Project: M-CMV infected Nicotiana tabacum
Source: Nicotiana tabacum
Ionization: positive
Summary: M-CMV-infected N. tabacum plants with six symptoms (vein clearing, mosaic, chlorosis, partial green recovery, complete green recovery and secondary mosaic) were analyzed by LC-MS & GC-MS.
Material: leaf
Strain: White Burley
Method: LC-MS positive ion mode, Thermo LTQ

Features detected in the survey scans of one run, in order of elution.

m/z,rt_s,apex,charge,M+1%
480.9,167,2.0e4,-,-
387.1,167,1.9e4,-,-
260.0,167,1.8e4,-,-
378.5,167,1.8e4,-,-
240.3,167,1.8e4,-,-
675.9,167,1.7e4,-,-
761.3,167,1.7e4,1,52
422.9,167,1.6e4,-,-
653.7,167,1.5e4,-,-
82.8,167,7.6e4,-,-
224.2,167,6.6e4,-,-
275.0,167,4.3e4,-,-
232.9,167,4.0e4,-,-
377.3,167,3.6e4,-,-
233.5,167,3.1e4,-,-
368.0,167,2.4e4,-,-
540.2,167,2.0e4,-,-
229.8,167,1.8e4,-,-
673.3,167,1.6e4,-,-
533.7,167,1.6e4,-,-
321.1,167,5.4e4,-,-
853.9,167,4.2e4,-,-
854.8,167,4.1e4,1,36
589.9,167,3.3e4,-,-
419.4,167,3.0e4,-,-
154.1,167,2.1e4,-,-
651.2,167,1.7e4,-,-
617.4,167,1.6e4,-,-
821.9,167,1.5e4,-,-
610.4,167,1.5e4,-,-
351.0,168,3.6e4,-,-
287.0,168,3.1e4,-,-
640.5,168,2.6e4,1,61
463.9,168,2.3e4,-,-
502.7,168,2.1e4,-,-
259.6,168,1.7e4,-,-
420.8,168,1.5e4,-,-
656.5,168,1.3e4,-,-
440.2,168,2.6e4,-,-
340.4,168,2.1e4,-,-
556.0,168,1.6e4,-,-
518.9,168,1.5e4,1,41
282.3,168,1.3e4,-,-
374.2,169,4.1e4,-,-
570.0,169,2.7e4,-,-
352.2,169,2.0e4,-,-
438.4,169,1.4e4,-,-
272.2,169,1.3e4,-,-
424.2,169,6.9e4,-,-
358.2,169,3.5e4,-,-
429.4,169,3.4e4,-,-
427.6,169,3.2e4,1,32
162.1,169,2.7e4,-,-
353.1,169,2.5e4,-,-
405.2,169,1.7e4,-,-
442.2,169,1.6e4,-,-
573.5,169,1.5e4,-,-
588.0,169,1.4e4,-,-
191.1,169,1.4e4,-,-
175.2,169,4.5e4,-,-
184.1,169,3.4e4,-,-
375.2,169,3.2e4,-,-
484.1,169,2.7e4,1,47
473.1,169,2.2e4,-,-
503.2,169,1.6e4,-,-
437.5,169,1.4e4,-,-
266.1,170,4.3e4,1,23
309.3,170,3.3e4,-,-
492.5,170,2.7e4,-,-
173.1,170,1.9e4,-,-
725.1,170,1.8e4,-,-
641.0,170,1.8e4,-,-
130.1,170,1.6e4,-,-
292.3,170,1.5e4,-,-
317.3,170,3.2e4,-,-
302.2,170,3.0e4,-,-
174.1,170,2.9e4,-,-
318.2,170,2.3e4,-,-
454.4,170,1.4e4,-,-
496.5,171,2.9e4,-,-
252.1,171,6.6e4,1,26
257.2,171,5.6e4,-,-
360.1,171,2.6e4,-,-
251.4,171,2.1e4,-,-
258.2,171,1.9e4,-,-
465.3,171,1.5e4,-,-
297.0,171,1.4e4,-,-
340.4,172,6.4e4,-,-
188.1,172,5.6e4,-,-
194.1,172,2.7e4,-,-
341.4,172,2.6e4,-,-
190.1,172,2.0e4,-,-
339.2,172,4.0e4,-,-
488.2,172,3.4e4,-,-
493.5,172,1.5e4,-,-
433.7,172,1.5e4,-,-
562.7,173,7.1e4,-,-
355.3,173,3.8e4,-,-
295.8,173,3.7e4,-,-
361.3,173,2.8e4,-,-
380.0,173,2.6e4,-,-
245.3,173,1.8e4,-,-
362.2,173,1.7e4,-,-
291.2,173,1.6e4,-,-
563.0,173,6.6e4,-,-
557.4,173,2.6e4,1,55
176.2,173,2.0e4,-,-
578.4,173,1.7e4,-,-
493.1,173,1.6e4,1,50
536.2,173,1.5e4,1,55
440.2,173,6.3e4,-,-
389.5,173,5.5e4,-,-
392.1,173,3.4e4,-,-
286.2,173,2.8e4,-,-
395.4,173,2.1e4,-,-
373.2,173,1.7e4,-,-
479.1,173,1.5e4,-,-
471.0,173,1.4e4,-,-
229.1,173,1.4e4,-,-
600.5,173,1.4e4,-,-
390.3,174,5.3e4,-,-
368.0,174,4.9e4,-,-
222.2,174,3.8e4,-,-
425.3,174,3.1e4,-,-
576.2,174,2.4e4,-,-
178.1,174,2.1e4,-,-
504.6,174,1.6e4,-,-
508.3,174,1.4e4,-,-
416.4,174,4.3e4,1,25
484.4,174,3.1e4,-,-
218.2,174,3.0e4,-,-
230.1,174,1.9e4,-,-
318.3,174,1.8e4,-,-
485.6,174,1.7e4,-,-
331.3,174,1.4e4,-,-
705.5,175,6.4e4,1,34
317.3,175,4.6e4,-,-
209.2,175,2.6e4,-,-
575.9,175,2.2e4,-,-
321.2,175,3.2e4,-,-
256.3,175,2.1e4,-,-
667.2,175,1.4e4,-,-
338.1,175,7.7e4,-,-
343.3,175,3.2e4,-,-
462.2,175,1.8e4,-,-
92.1,176,3.0e4,-,-
215.1,176,1.7e4,-,-
240.1,176,1.6e4,-,-
467.3,176,1.4e4,-,-
592.9,176,1.4e4,-,-
458.0,176,4.8e4,1,22
105.3,176,4.4e4,-,-
346.1,176,2.7e4,-,-
463.2,176,2.0e4,-,-
441.3,176,1.8e4,-,-
436.3,176,1.5e4,-,-
413.4,176,1.4e4,-,-
472.5,176,1.4e4,-,-
430.2,176,1.4e4,-,-
290.1,177,1.9e4,-,-
448.3,177,1.8e4,-,-
457.4,177,1.6e4,-,-
476.3,177,1.6e4,-,-
583.8,177,1.4e4,-,-
409.4,177,3.1e4,-,-
262.3,177,3.1e4,-,-
365.2,177,2.8e4,1,34
360.2,177,2.0e4,-,-
690.0,177,1.9e4,-,-
506.3,177,1.8e4,-,-
354.4,177,1.7e4,-,-
166.1,178,6.4e4,-,-
399.3,178,3.8e4,1,28
183.0,178,3.7e4,-,-
267.3,178,1.9e4,-,-
473.4,178,1.7e4,-,-
251.1,178,2.8e4,-,-
364.1,178,2.8e4,-,-
348.1,178,2.6e4,1,38
294.7,178,1.9e4,-,-
480.2,178,1.4e4,-,-
189.1,178,1.9e4,-,-
809.6,178,1.8e4,-,-
431.4,179,2.9e4,-,-
359.4,179,2.7e4,-,-
376.1,179,2.2e4,-,-
375.2,179,2.0e4,-,-
588.1,179,2.0e4,-,-
512.8,179,1.8e4,-,-
328.2,179,1.6e4,-,-
369.1,179,1.5e4,-,-
612.1,179,1.5e4,-,-
482.3,179,4.2e4,-,-
523.9,179,4.2e4,-,-
275.3,179,3.7e4,-,-
523.1,179,3.0e4,-,-
276.3,179,2.8e4,-,-
317.0,179,2.6e4,-,-
521.1,179,2.2e4,-,-
427.4,179,2.2e4,-,-
590.0,179,2.1e4,-,-
594.6,179,1.4e4,-,-
266.1,180,7.3e4,-,-
486.3,180,7.2e4,-,-
521.9,180,5.1e4,-,-
277.6,180,3.0e4,-,-
394.3,180,2.7e4,-,-
319.2,180,2.7e4,-,-
575.2,180,2.3e4,-,-
504.0,180,2.3e4,1,46
231.2,180,2.2e4,-,-
315.2,180,2.0e4,-,-
374.4,180,2.0e4,-,-
443.3,180,1.9e4,-,-
274.2,180,1.7e4,-,-
585.9,180,1.5e4,-,-
789.0,180,1.5e4,-,-
474.3,180,1.5e4,-,-
632.0,180,7.5e4,1,38
731.9,180,4.8e4,1,48
510.7,180,2.9e4,-,-
574.0,180,2.3e4,-,-
82.3,180,2.0e4,-,-
795.8,180,2.0e4,1,63
324.9,180,1.8e4,-,-
578.3,180,1.5e4,-,-
692.2,180,1.4e4,-,-
469.4,180,7.4e4,1,24
346.3,180,3.9e4,-,-
634.6,180,2.5e4,1,54
337.1,180,1.8e4,-,-
131.1,180,1.5e4,-,-
671.8,181,1.4e4,-,-
386.4,181,3.1e4,-,-
604.8,181,3.0e4,-,-
568.6,181,2.4e4,-,-
603.8,181,2.0e4,-,-
537.2,181,2.0e4,1,57
584.1,181,2.0e4,-,-
510.2,181,1.8e4,-,-
330.2,181,1.7e4,-,-
414.0,182,7.2e4,-,-
415.1,182,4.9e4,1,45
392.1,182,3.7e4,-,-
220.1,182,3.2e4,-,-
505.3,182,2.7e4,-,-
500.2,182,2.1e4,-,-
314.3,182,1.4e4,-,-
519.4,182,7.7e4,1,39
554.0,182,5.8e4,1,38
142.1,182,4.6e4,-,-
559.5,182,3.3e4,1,39
553.3,182,3.2e4,-,-
518.6,182,2.9e4,-,-
393.0,182,2.1e4,-,-
429.4,182,2.0e4,-,-
496.9,182,1.6e4,-,-
312.3,182,1.4e4,-,-
605.9,183,5.8e4,-,-
606.9,183,4.4e4,1,40
212.2,183,2.9e4,-,-
626.3,183,2.6e4,1,46
517.6,183,2.2e4,-,-
473.4,183,2.2e4,-,-
501.3,183,1.5e4,-,-
800.1,183,3.4e4,1,43
190.1,183,2.5e4,-,-
442.3,183,2.5e4,-,-
389.1,183,2.4e4,-,-
536.1,183,2.1e4,-,-
404.2,183,2.0e4,-,-
227.2,183,1.9e4,-,-
146.1,183,1.8e4,-,-
260.1,183,1.6e4,-,-
225.2,183,1.5e4,-,-
495.9,183,1.4e4,-,-
586.1,183,2.4e4,-,-
403.4,183,1.9e4,-,-
388.3,183,1.5e4,-,-
192.1,183,1.5e4,-,-
591.5,183,1.5e4,-,-
509.5,183,1.5e4,-,-
384.4,183,1.4e4,-,-
572.3,184,2.0e4,-,-
463.0,184,1.3e4,-,-
443.5,184,2.9e4,-,-
138.1,184,2.4e4,-,-
492.8,184,1.7e4,-,-
492.1,185,2.6e4,-,-
495.1,185,2.5e4,-,-
809.7,185,2.2e4,1,59
516.8,185,2.0e4,-,-
493.1,185,1.9e4,-,-
494.1,185,1.8e4,-,-
157.1,185,1.5e4,-,-
307.3,185,1.5e4,-,-
525.2,185,1.4e4,-,-
162.0,185,6.8e4,-,-
332.0,185,6.6e4,1,15
497.5,185,3.5e4,1,43
493.6,185,2.1e4,-,-
491.6,185,2.0e4,-,-
86.6,186,5.4e4,-,-
496.4,186,4.0e4,-,-
85.1,186,3.0e4,-,-
736.1,186,3.4e4,1,59
533.6,186,1.6e4,-,-
482.2,187,2.1e4,-,-
86.2,187,1.7e4,-,-
127.1,187,1.7e4,-,-
368.0,187,1.5e4,-,-
504.1,187,1.4e4,-,-
432.2,187,5.6e4,-,-
266.1,187,4.8e4,-,-
478.0,187,1.6e4,-,-
768.2,187,1.4e4,-,-
235.0,187,5.6e4,-,-
303.5,187,2.9e4,-,-
309.0,187,1.9e4,-,-
584.7,187,1.5e4,-,-
523.9,187,1.5e4,-,-
464.4,187,1.5e4,-,-
423.3,188,5.8e4,1,30
487.1,188,4.9e4,-,-
347.4,188,3.1e4,-,-
147.1,188,2.4e4,-,-
294.3,188,1.4e4,-,-
346.3,188,4.3e4,-,-
503.2,188,2.2e4,-,-
418.2,188,2.2e4,-,-
617.5,188,1.8e4,-,-
534.5,189,6.6e4,1,56
483.9,189,3.1e4,-,-
695.2,189,2.1e4,-,-
495.8,189,2.1e4,-,-
616.4,189,1.7e4,-,-
134.1,189,1.4e4,-,-
390.1,189,7.0e4,-,-
90.1,189,3.9e4,-,-
395.3,189,3.2e4,1,42
438.4,189,2.2e4,-,-
148.0,189,2.0e4,-,-
411.2,189,1.7e4,-,-
485.2,189,1.6e4,-,-
427.2,189,1.5e4,-,-
405.4,189,1.5e4,-,-
551.7,189,1.5e4,-,-
512.4,189,1.5e4,-,-
573.0,189,1.5e4,-,-
579.1,189,1.5e4,-,-
257.3,189,1.4e4,-,-
610.3,189,1.4e4,1,51
476.5,190,7.7e4,1,36
340.1,190,2.9e4,-,-
361.2,190,2.4e4,-,-
357.1,190,2.3e4,1,29
345.5,190,1.7e4,-,-
329.6,190,1.6e4,-,-
452.9,190,1.5e4,-,-
847.7,190,1.4e4,-,-
335.2,190,1.4e4,-,-
437.4,190,4.0e4,-,-
476.3,190,3.6e4,-,-
583.8,190,2.2e4,-,-
568.1,191,4.0e4,1,33
517.9,191,1.4e4,-,-
401.4,191,5.6e4,-,-
209.3,191,4.9e4,-,-
487.5,191,3.8e4,-,-
855.7,191,2.8e4,1,52
324.3,191,1.6e4,-,-
400.4,191,1.4e4,-,-
492.9,191,1.4e4,-,-
253.1,191,1.3e4,-,-
215.0,191,6.4e4,-,-
354.5,191,4.1e4,-,-
436.7,191,3.8e4,-,-
384.6,191,2.7e4,-,-
374.2,191,2.7e4,-,-
402.7,191,2.6e4,-,-
252.3,191,2.0e4,-,-
463.1,191,1.6e4,-,-
323.4,191,1.4e4,-,-
442.2,192,2.8e4,-,-
584.3,192,2.3e4,-,-
654.4,192,1.9e4,1,42
672.1,192,1.8e4,-,-
405.8,192,1.7e4,-,-
433.3,192,3.7e4,-,-
511.2,192,2.7e4,-,-
425.3,192,1.6e4,-,-
451.0,193,6.8e4,1,34
477.1,193,2.6e4,-,-
348.3,193,2.2e4,-,-
804.5,193,1.5e4,-,-
255.2,193,1.4e4,-,-
484.0,194,4.6e4,1,27
538.2,194,3.5e4,-,-
156.1,194,3.4e4,-,-
171.1,194,3.3e4,-,-
